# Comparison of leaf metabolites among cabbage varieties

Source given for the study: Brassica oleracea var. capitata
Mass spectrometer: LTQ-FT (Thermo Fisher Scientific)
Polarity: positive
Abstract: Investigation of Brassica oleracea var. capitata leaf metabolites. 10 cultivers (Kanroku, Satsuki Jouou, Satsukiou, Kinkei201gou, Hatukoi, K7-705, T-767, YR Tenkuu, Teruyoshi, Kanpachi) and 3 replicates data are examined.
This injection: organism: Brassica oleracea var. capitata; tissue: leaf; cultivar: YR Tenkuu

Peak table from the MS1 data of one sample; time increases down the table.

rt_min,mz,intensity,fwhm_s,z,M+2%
55.99,1103.614,2.5e3,15,-,-
55.99,1125.766,2.3e3,10,-,-
56.02,382.029,2.9e3,10,-,-
56.02,380.039,2.3e3,21,-,-
56.08,1123.719,1.6e4,40,-,-
56.08,378.041,5.3e3,13,-,-
56.08,810.979,3.9e3,23,-,-
56.08,609.208,2.8e3,11,-,-
56.10,380.032,1.8e4,21,-,-
56.10,312.998,1.7e4,20,-,-
56.13,1103.783,2.4e3,21,-,-
56.16,1495.753,6.1e3,10,-,-
56.16,611.243,1.8e3,11,-,-
56.18,1081.223,9.4e3,25,-,-
56.18,378.030,7.4e3,21,-,-
56.18,1102.558,3.5e3,25,-,-
56.18,267.954,2.1e3,13,-,-
56.18,812.902,2.0e3,11,-,-
56.18,609.390,1.9e3,16,-,-
56.21,829.391,4.5e3,8,-,-
56.21,812.379,3.0e3,13,-,-
56.24,307.989,8.3e3,8,-,-
56.24,1103.639,3.0e3,35,-,-
56.24,540.935,2.5e3,18,-,-
56.27,223.553,3.1e3,18,-,-
56.29,810.843,7.1e3,16,-,-
56.29,1217.606,3.4e3,10,-,-
56.32,312.998,1.6e4,15,-,-
56.32,1122.548,2.4e3,17,-,-
56.35,267.951,2.8e4,10,-,-
56.35,642.275,4.2e3,11,-,-
56.35,1218.478,2.6e3,20,-,-
56.35,609.211,2.3e3,20,-,-
56.38,822.411,5.0e3,18,-,-
56.38,223.553,2.7e3,6,-,-
56.40,376.033,8.3e3,26,-,-
56.40,1114.986,3.1e3,20,-,-
56.43,265.954,3.6e4,33,-,-
56.43,810.841,1.8e4,27,-,-
56.43,380.032,1.7e4,25,1,-
56.43,308.008,1.3e4,10,-,-
56.43,307.989,1.2e4,23,-,-
56.43,1123.796,3.2e3,43,-,-
56.43,818.377,3.0e3,18,-,-
56.43,819.399,2.9e3,13,-,-
56.43,306.980,2.6e3,6,-,-
56.46,309.004,3.6e4,7,-,-
56.46,269.948,6.7e3,17,-,-
56.46,1103.613,3.0e3,12,-,-
56.49,1123.051,3.6e3,10,-,-
56.49,1361.332,2.7e3,12,-,-
56.51,266.957,3.1e3,28,-,-
56.54,1126.047,3.7e3,17,-,-
56.60,378.041,4.7e3,12,-,-
56.60,379.032,2.1e3,13,-,-
56.62,642.275,4.3e3,18,-,-
56.62,1119.654,2.8e3,8,-,-
56.62,609.332,2.6e3,8,-,-
56.68,267.951,2.5e4,10,-,-
56.68,626.343,3.3e3,17,-,-
56.68,811.959,2.8e3,15,-,-
56.71,1126.545,3.8e3,7,-,-
56.74,844.459,3.5e3,13,-,-
56.76,376.034,6.9e3,13,-,-
56.82,378.040,5.5e3,12,-,-
56.82,376.046,2.9e3,32,-,-
56.85,380.032,1.5e4,18,-,-
56.85,640.287,2.7e3,15,-,-
